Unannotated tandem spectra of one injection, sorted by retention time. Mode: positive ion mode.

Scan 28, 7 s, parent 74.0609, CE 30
74.061 ... 100
59.074 ... 1
59.037 ... 1
58.066 ... 1
58.030 ... 3
57.045 ... 2
57.034 ... 13
56.050 ... 10

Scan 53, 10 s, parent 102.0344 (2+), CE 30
97.029 ... 7
88.024 ... 47
85.521 ... 10
85.029 ... 4
84.961 ... 3
83.050 ... 5
79.018 ... 30
76.516 ... 56
74.061 ... 4
67.511 ... 36
61.040 ... 4
60.045 ... 43
59.050 ... 5
58.505 ... 6
57.071 ... 3
56.966 ... 100
56.050 ... 2
55.055 ... 19

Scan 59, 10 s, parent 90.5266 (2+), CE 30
113.964 ... 2
97.029 ... 2
88.024 ... 13
85.521 ... 14
79.019 ... 7
77.018 ... 1
76.516 ... 53
74.976 ... 2
72.082 ... 1
67.511 ... 32
60.045 ... 1
58.505 ... 4
58.030 ... 1
56.966 ... 100

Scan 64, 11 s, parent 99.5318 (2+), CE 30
131.974 ... 9
115.964 ... 9
113.964 ... 11
97.029 ... 8
97.010 ... 16
88.024 ... 35
88.005 ... 13
87.005 ... 30
85.521 ... 71
81.070 ... 7
79.019 ... 18
76.516 ... 97
72.045 ... 8
71.050 ... 10
67.511 ... 30
60.045 ... 18
57.046 ... 10
56.966 ... 100

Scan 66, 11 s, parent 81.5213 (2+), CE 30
118.035 ... 7
100.025 ... 2
85.521 ... 7
79.055 ... 21
79.019 ... 2
78.513 ... 3
76.516 ... 45
74.976 ... 2
71.030 ... 62
69.508 ... 3
68.527 ... 23
67.511 ... 30
60.958 ... 8
59.522 ... 30
58.506 ... 3
56.966 ... 100
54.035 ... 8
53.039 ... 12

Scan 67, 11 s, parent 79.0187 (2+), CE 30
88.024 ... 3
85.521 ... 8
79.019 ... 2
77.018 ... 1
76.516 ... 44
74.976 ... 3
67.511 ... 28
60.045 ... 13
58.505 ... 3
56.966 ... 100

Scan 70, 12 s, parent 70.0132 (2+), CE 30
76.516 ... 45
67.511 ... 19
56.966 ... 100
53.003 ... 46

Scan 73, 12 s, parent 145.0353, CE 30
138.991 ... 3
128.019 ... 3
122.019 ... 55
121.966 ... 4
120.981 ... 14
116.966 ... 6
102.971 ... 28
99.044 ... 3
97.008 ... 5
87.044 ... 1
86.956 ... 1
85.964 ... 3
85.029 ... 3
84.960 ... 100
81.070 ... 2
71.050 ... 2
57.034 ... 2
56.966 ... 4

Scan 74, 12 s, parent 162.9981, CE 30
143.997 ... 8
140.982 ... 4
140.030 ... 39
139.982 ... 76
135.971 ... 3
134.013 ... 6
120.981 ... 13
119.976 ... 9
118.968 ... 6
117.980 ... 13
117.055 ... 5
116.966 ... 31
116.002 ... 4
102.971 ... 30
99.044 ... 3
98.956 ... 3
84.960 ... 100
80.946 ... 6

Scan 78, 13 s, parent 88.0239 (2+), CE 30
97.029 ... 2
94.526 ... 2
88.024 ... 10
86.023 ... 1
85.521 ... 43
79.019 ... 6
77.017 ... 2
77.014 ... 1
76.516 ... 72
74.976 ... 4
71.050 ... 4
71.013 ... 4
70.066 ... 8
67.511 ... 26
60.045 ... 17
58.505 ... 3
58.066 ... 1
56.966 ... 100

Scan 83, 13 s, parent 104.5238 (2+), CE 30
123.014 ... 4
90.020 ... 8
88.076 ... 3
88.024 ... 9
87.045 ... 4
86.097 ... 4
84.960 ... 10
81.015 ... 3
78.513 ... 9
76.516 ... 8
69.508 ... 8
67.511 ... 9
61.041 ... 7
60.958 ... 11
60.082 ... 100
60.045 ... 5
58.066 ... 53
56.966 ... 23

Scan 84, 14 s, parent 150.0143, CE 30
150.014 ... 100
146.030 ... 5
132.004 ... 6
130.966 ... 4
128.020 ... 11
128.010 ... 5
126.014 ... 5
125.961 ... 18
122.019 ... 91
118.035 ... 4
107.951 ... 6
102.971 ... 4
100.025 ... 5
99.004 ... 30
97.008 ... 7
90.904 ... 4
89.941 ... 4
84.960 ... 13

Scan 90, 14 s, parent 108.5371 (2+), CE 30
134.013 ... 28
116.002 ... 16
106.034 ... 9
97.029 ... 32
97.010 ... 20
88.024 ... 30
86.506 ... 9
85.521 ... 80
81.071 ... 21
81.046 ... 14
81.034 ... 26
80.050 ... 26
76.516 ... 100
67.511 ... 11
67.055 ... 26
60.045 ... 26
56.966 ... 42
53.040 ... 13

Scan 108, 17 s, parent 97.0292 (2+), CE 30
134.013 ... 15
97.029 ... 87
88.024 ... 12
85.521 ... 87
80.014 ... 31
79.055 ... 9
79.019 ... 9
76.516 ... 100
70.041 ... 29
70.030 ... 15
69.071 ... 6
69.046 ... 18
69.034 ... 22
68.050 ... 8
67.511 ... 14
60.045 ... 26
56.966 ... 87
55.055 ... 10

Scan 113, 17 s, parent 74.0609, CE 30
74.061 ... 100
59.037 ... 1
58.030 ... 2
57.034 ... 18
56.966 ... 1
56.050 ... 10

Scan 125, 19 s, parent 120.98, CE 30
120.981 ... 16
102.971 ... 30
99.004 ... 2
97.008 ... 16
94.066 ... 2
84.960 ... 100
61.041 ... 6
60.045 ... 4
56.966 ... 8

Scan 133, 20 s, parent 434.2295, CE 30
417.246 ... 18
321.291 ... 18
284.771 ... 19
220.935 ... 24
105.074 ... 21
93.037 ... 40
91.058 ... 97
90.977 ... 34
79.022 ... 28
77.042 ... 100

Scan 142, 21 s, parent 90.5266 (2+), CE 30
97.029 ... 1
88.024 ... 14
85.521 ... 9
79.018 ... 10
78.512 ... 1
76.516 ... 44
74.976 ... 1
72.938 ... 1
67.510 ... 31
60.959 ... 2
60.045 ... 1
58.505 ... 4
56.966 ... 100

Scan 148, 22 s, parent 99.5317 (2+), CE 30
97.029 ... 11
97.008 ... 18
94.526 ... 6
88.024 ... 42
85.521 ... 63
83.014 ... 5
81.070 ... 7
79.019 ... 14
78.998 ... 4
76.516 ... 85
74.976 ... 5
72.045 ... 13
71.050 ... 8
67.511 ... 28
60.045 ... 14
57.046 ... 10
56.966 ... 100
55.019 ... 4

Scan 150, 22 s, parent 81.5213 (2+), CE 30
151.510 ... 1
85.521 ... 9
79.055 ... 12
78.513 ... 12
76.516 ... 37
74.977 ... 2
71.030 ... 11
69.508 ... 17
68.527 ... 3
67.511 ... 21
60.958 ... 18
59.522 ... 2
58.506 ... 2
56.966 ... 100
55.055 ... 2
54.035 ... 2
53.039 ... 9
52.980 ... 1

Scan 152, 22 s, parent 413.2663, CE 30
302.613 ... 100
147.054 ... 87
70.633 ... 87
60.708 ... 92

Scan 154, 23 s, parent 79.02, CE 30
76.516 ... 45
74.976 ... 2
67.511 ... 25
60.045 ... 6
58.506 ... 3
56.966 ... 100

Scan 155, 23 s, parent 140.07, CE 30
140.068 ... 77
122.019 ... 1
117.966 ... 7
116.966 ... 100
115.970 ... 4
114.089 ... 8
102.971 ... 2
98.985 ... 1
98.956 ... 5
95.086 ... 4
95.050 ... 3
84.960 ... 9
81.070 ... 2
81.034 ... 2
80.946 ... 13
74.097 ... 43
67.055 ... 2

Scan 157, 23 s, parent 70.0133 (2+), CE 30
135.213 ... 7
85.521 ... 8
76.516 ... 48
67.511 ... 26
66.521 ... 6
56.966 ... 100
53.003 ... 22

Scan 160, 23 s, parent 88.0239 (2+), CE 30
97.029 ... 1
94.527 ... 3
88.024 ... 13
86.019 ... 2
85.521 ... 33
79.019 ... 5
77.018 ... 2
76.516 ... 58
74.976 ... 3
71.050 ... 3
71.013 ... 2
70.066 ... 6
67.511 ... 21
60.045 ... 13
58.505 ... 3
56.966 ... 100

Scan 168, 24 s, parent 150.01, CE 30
146.030 ... 2
132.004 ... 7
130.967 ... 4
128.019 ... 7
126.015 ... 5
125.962 ... 20
123.023 ... 2
123.015 ... 4
122.020 ... 100
120.981 ... 8
107.951 ... 7
105.004 ... 6
102.971 ... 16
99.004 ... 36
97.008 ... 6
90.904 ... 5
89.941 ... 6
84.961 ... 53

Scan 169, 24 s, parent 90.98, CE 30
88.024 ... 14
79.019 ... 8
77.018 ... 2
74.976 ... 2
72.938 ... 1
60.959 ... 1
58.962 ... 1
56.966 ... 100

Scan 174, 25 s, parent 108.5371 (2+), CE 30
134.013 ... 16
125.961 ... 17
97.029 ... 28
90.948 ... 17
88.024 ... 43
85.521 ... 67
81.071 ... 27
81.046 ... 14
81.034 ... 37
80.050 ... 24
76.516 ... 100
72.938 ... 25
71.930 ... 15
67.511 ... 14
67.055 ... 39
60.045 ... 26
56.966 ... 52
53.039 ... 20

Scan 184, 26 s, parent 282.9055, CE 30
226.239 ... 100
149.727 ... 97
97.348 ... 93
97.144 ... 94
66.801 ... 91
50.859 ... 84

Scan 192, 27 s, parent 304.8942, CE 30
253.880 ... 24
243.124 ... 20
224.244 ... 19
90.977 ... 100

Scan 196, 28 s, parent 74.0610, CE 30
74.061 ... 100
58.030 ... 4
57.034 ... 21
56.966 ... 5
56.050 ... 9

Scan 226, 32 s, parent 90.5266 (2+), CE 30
97.029 ... 3
88.024 ... 15
85.521 ... 12
79.018 ... 8
77.018 ... 1
76.516 ... 50
74.976 ... 2
72.938 ... 2
67.511 ... 27
60.958 ... 1
58.505 ... 4
56.966 ... 100

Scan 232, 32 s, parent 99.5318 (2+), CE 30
97.029 ... 8
97.008 ... 30
94.526 ... 5
88.024 ... 41
85.521 ... 50
83.014 ... 5
79.019 ... 19
78.998 ... 8
76.516 ... 77
74.976 ... 4
72.045 ... 14
71.050 ... 11
67.511 ... 26
60.045 ... 9
58.506 ... 4
57.046 ... 8
56.966 ... 100
55.019 ... 3

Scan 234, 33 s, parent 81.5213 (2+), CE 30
146.574 ... 2
139.847 ... 2
132.682 ... 2
123.818 ... 2
119.678 ... 2
85.521 ... 7
79.900 ... 2
79.055 ... 6
78.513 ... 14
76.516 ... 29
74.976 ... 2
69.508 ... 14
67.511 ... 24
60.958 ... 19
60.503 ... 2
56.966 ... 100
54.035 ... 2
53.039 ... 4

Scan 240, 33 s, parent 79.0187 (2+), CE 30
88.024 ... 1
85.521 ... 8
79.019 ... 3
77.017 ... 1
76.516 ... 43
74.976 ... 2
67.511 ... 32
60.045 ... 4
58.505 ... 4
56.966 ... 100

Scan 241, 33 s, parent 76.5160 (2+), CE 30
119.977 ... 3
110.200 ... 3
107.348 ... 3
85.521 ... 16
76.516 ... 27
74.976 ... 3
67.511 ... 12
60.045 ... 29
58.066 ... 2
58.030 ... 24
57.480 ... 2
56.966 ... 100

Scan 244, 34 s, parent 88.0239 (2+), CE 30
97.029 ... 2
94.527 ... 2
88.024 ... 13
86.019 ... 1
85.521 ... 34
79.019 ... 6
77.018 ... 2
76.516 ... 57
74.976 ... 3
71.050 ... 2
71.014 ... 1
70.066 ... 7
67.511 ... 22
60.045 ... 9
58.506 ... 3
56.966 ... 100

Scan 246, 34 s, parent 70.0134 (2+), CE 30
138.749 ... 5
113.658 ... 6
100.861 ... 5
76.516 ... 37
67.511 ... 37
56.966 ... 100

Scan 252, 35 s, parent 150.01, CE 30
132.999 ... 4
132.004 ... 8
130.967 ... 5
128.020 ... 5
125.961 ... 19
123.014 ... 4
122.020 ... 100
120.981 ... 8
107.951 ... 5
105.004 ... 5
102.971 ... 24
100.025 ... 2
99.004 ... 36
97.008 ... 5
90.904 ... 7
89.941 ... 4
84.960 ... 77
56.966 ... 2

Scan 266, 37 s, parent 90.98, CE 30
88.024 ... 13
79.019 ... 10
77.018 ... 1
74.976 ... 2
72.938 ... 2
71.030 ... 1
68.013 ... 1
60.959 ... 1
58.962 ... 1
56.966 ... 100

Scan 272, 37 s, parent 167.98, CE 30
167.978 ... 8
164.040 ... 31
146.030 ... 96
144.961 ... 3
140.030 ... 4
139.983 ... 7
136.046 ... 19
128.020 ... 100
123.014 ... 4
120.981 ... 7
118.035 ... 21
116.967 ... 9
110.009 ... 4
105.964 ... 27
105.004 ... 6
102.971 ... 11
100.025 ... 10
84.960 ... 37

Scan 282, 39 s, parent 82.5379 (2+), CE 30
118.035 ... 6
100.025 ... 7
81.034 ... 5
80.536 ... 5
80.035 ... 44
77.533 ... 3
77.009 ... 4
72.029 ... 7
71.531 ... 14
71.030 ... 100
69.526 ... 3
69.028 ... 3
68.527 ... 33
60.521 ... 4
60.022 ... 5
59.522 ... 39
58.999 ... 4
50.517 ... 3

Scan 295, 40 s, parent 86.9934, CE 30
86.994 ... 100
75.900 ... 2
68.983 ... 63
56.966 ... 25

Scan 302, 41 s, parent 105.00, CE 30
105.004 ... 79
87.994 ... 10
86.994 ... 100
69.984 ... 6
68.983 ... 72

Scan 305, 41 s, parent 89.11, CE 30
73.085 ... 3
72.082 ... 100
56.966 ... 1

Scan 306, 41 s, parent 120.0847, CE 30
102.971 ... 2
84.960 ... 15
59.070 ... 3
58.066 ... 100

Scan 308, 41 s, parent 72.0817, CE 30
72.082 ... 100
55.055 ... 1

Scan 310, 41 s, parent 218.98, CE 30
218.984 ... 100
201.974 ... 1
200.973 ... 5
191.990 ... 2
190.989 ... 9
182.962 ... 1
162.994 ... 2
134.999 ... 1

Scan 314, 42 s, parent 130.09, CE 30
130.087 ... 40
125.012 ... 8
120.033 ... 25
119.036 ... 7
107.002 ... 36
106.005 ... 13
105.004 ... 2
102.022 ... 56
101.026 ... 12
100.025 ... 2
88.991 ... 33
87.994 ... 7
85.085 ... 3
84.961 ... 7
84.082 ... 100
84.012 ... 12
70.980 ... 22
69.984 ... 3

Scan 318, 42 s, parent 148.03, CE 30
148.027 ... 4
131.090 ... 5
130.087 ... 38
130.017 ... 6
129.021 ... 3
120.033 ... 2
113.116 ... 2
107.001 ... 2
102.022 ... 3
88.991 ... 2
85.085 ... 10
84.961 ... 4
84.082 ... 100
73.085 ... 3
72.082 ... 3

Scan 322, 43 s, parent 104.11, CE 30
104.107 ... 31
86.994 ... 100
86.097 ... 1
68.983 ... 52
60.082 ... 5
58.066 ... 2

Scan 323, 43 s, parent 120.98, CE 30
84.960 ... 6
59.069 ... 6
58.066 ... 100

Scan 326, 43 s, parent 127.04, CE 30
127.040 ... 4
123.014 ... 27
118.035 ... 62
110.009 ... 6
109.029 ... 15
105.004 ... 93
100.025 ... 100
99.004 ... 8
96.875 ... 2
86.994 ... 54
84.961 ... 6
82.015 ... 17
81.034 ... 3
68.983 ... 22

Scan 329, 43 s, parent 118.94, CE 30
60.045 ... 4
58.066 ... 100

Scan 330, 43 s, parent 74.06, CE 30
74.061 ... 100
58.066 ... 2
58.030 ... 4
57.034 ... 25
56.050 ... 27
51.649 ... 1
51.140 ... 1

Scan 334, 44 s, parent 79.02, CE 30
76.516 ... 39
67.511 ... 21
63.277 ... 3
61.041 ... 3
60.045 ... 14
56.966 ... 100
50.424 ... 3

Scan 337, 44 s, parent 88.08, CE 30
88.076 ... 10
72.082 ... 100
71.050 ... 1
70.066 ... 4
60.045 ... 1
56.966 ... 10

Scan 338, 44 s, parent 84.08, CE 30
84.082 ... 100
57.034 ... 2
56.966 ... 18
56.050 ... 28

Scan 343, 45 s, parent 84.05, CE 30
72.029 ... 11
56.966 ... 65
56.050 ... 100
55.055 ... 26

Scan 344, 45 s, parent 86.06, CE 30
86.061 ... 100
71.074 ... 3
70.030 ... 21
69.034 ... 14
68.051 ... 2
58.066 ... 3
56.966 ... 2

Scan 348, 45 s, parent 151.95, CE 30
147.032 ... 7
146.030 ... 35
133.999 ... 14
132.999 ... 51
130.017 ... 16
129.021 ... 15
128.020 ... 79
125.012 ... 17
124.015 ... 20
123.014 ... 83
119.036 ... 6
118.035 ... 31
107.002 ... 14
106.005 ... 22
105.004 ... 100
100.025 ... 31
97.008 ... 7
86.993 ... 26

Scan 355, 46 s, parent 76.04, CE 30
76.040 ... 100
60.045 ... 9
58.066 ... 36
58.030 ... 19
57.054 ... 6
55.903 ... 4

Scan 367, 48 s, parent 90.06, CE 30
72.082 ... 63
72.045 ... 100
69.499 ... 48
59.554 ... 43
58.856 ... 38
56.152 ... 43
55.884 ... 41

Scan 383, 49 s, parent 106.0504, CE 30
106.050 ... 4
88.076 ... 6
88.040 ... 15
70.066 ... 5
70.030 ... 2
61.049 ... 2
60.045 ... 100

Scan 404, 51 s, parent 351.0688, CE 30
351.069 ... 100
141.898 ... 17
107.026 ... 17
90.056 ... 19

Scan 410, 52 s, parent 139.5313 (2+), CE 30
137.028 ... 31
134.997 ... 38
129.031 ... 33
128.024 ... 84
120.026 ... 27
119.018 ... 77
116.986 ... 39
116.967 ... 100
110.013 ... 48
107.018 ... 33
98.985 ... 27
98.976 ... 31
98.013 ... 28
85.029 ... 26
84.960 ... 40
74.097 ... 27
73.029 ... 35
56.966 ... 60

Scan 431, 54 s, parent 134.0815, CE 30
134.082 ... 7
116.071 ... 7
116.035 ... 4
99.045 ... 2
93.075 ... 19
88.076 ... 18
88.040 ... 37
88.022 ... 9
87.056 ... 5
75.028 ... 2
74.061 ... 26
74.025 ... 100
73.029 ... 3
71.050 ... 4
70.066 ... 13
70.030 ... 2
63.027 ... 2
56.050 ... 4

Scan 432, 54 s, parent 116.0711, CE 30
116.071 ... 22
71.069 ... 4
70.066 ... 100

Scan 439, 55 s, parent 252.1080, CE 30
234.098 ... 6
216.087 ... 10
188.092 ... 5
132.066 ... 5
127.039 ... 16
118.087 ... 5
109.029 ... 6
106.051 ... 7
102.056 ... 6
97.029 ... 10
90.056 ... 100
86.061 ... 5
85.029 ... 15
81.034 ... 6
75.045 ... 4
69.034 ... 5
60.045 ... 2
57.034 ... 4

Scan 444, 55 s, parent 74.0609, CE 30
74.061 ... 100
58.030 ... 3
57.034 ... 34
56.966 ... 2
56.050 ... 63
55.019 ... 1

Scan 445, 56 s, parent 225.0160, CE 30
207.026 ... 5
189.014 ... 5
188.038 ... 4
179.030 ... 6
155.975 ... 1
142.032 ... 3
135.012 ... 2
127.039 ... 28
125.023 ... 1
116.995 ... 5
109.029 ... 27
99.045 ... 7
98.985 ... 100
97.029 ... 22
89.006 ... 4
85.029 ... 4
81.034 ... 10
69.034 ... 8

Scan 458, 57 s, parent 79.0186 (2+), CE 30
137.809 ... 1
88.024 ... 4
85.521 ... 6
76.516 ... 39
74.976 ... 2
67.511 ... 24
61.041 ... 5
60.045 ... 18
58.505 ... 2
56.966 ... 100
52.196 ... 1

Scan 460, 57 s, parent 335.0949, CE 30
335.095 ... 100
214.961 ... 1
203.053 ... 2
183.119 ... 1
149.154 ... 1
131.825 ... 1
123.055 ... 3
98.985 ... 3
97.029 ... 1

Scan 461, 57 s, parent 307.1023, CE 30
307.099 ... 7
189.135 ... 3
145.050 ... 12
128.043 ... 6
127.039 ... 100
117.055 ... 2
115.039 ... 2
110.032 ... 1
109.029 ... 20
99.045 ... 18
97.029 ... 37
85.029 ... 22
81.034 ... 11
71.050 ... 5
69.034 ... 10
61.029 ... 1
57.034 ... 4
53.040 ... 2

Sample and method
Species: Zea mays
Mass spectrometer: Thermo Q Exactive Orbitrap
Method: positive mode
Material: Maize kernel
Time: 16 days after pollination
Treatment: control temperature (normal day / normal night)
Run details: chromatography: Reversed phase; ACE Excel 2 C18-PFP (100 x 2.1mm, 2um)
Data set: 2014 Biotron Experiment Metabolites
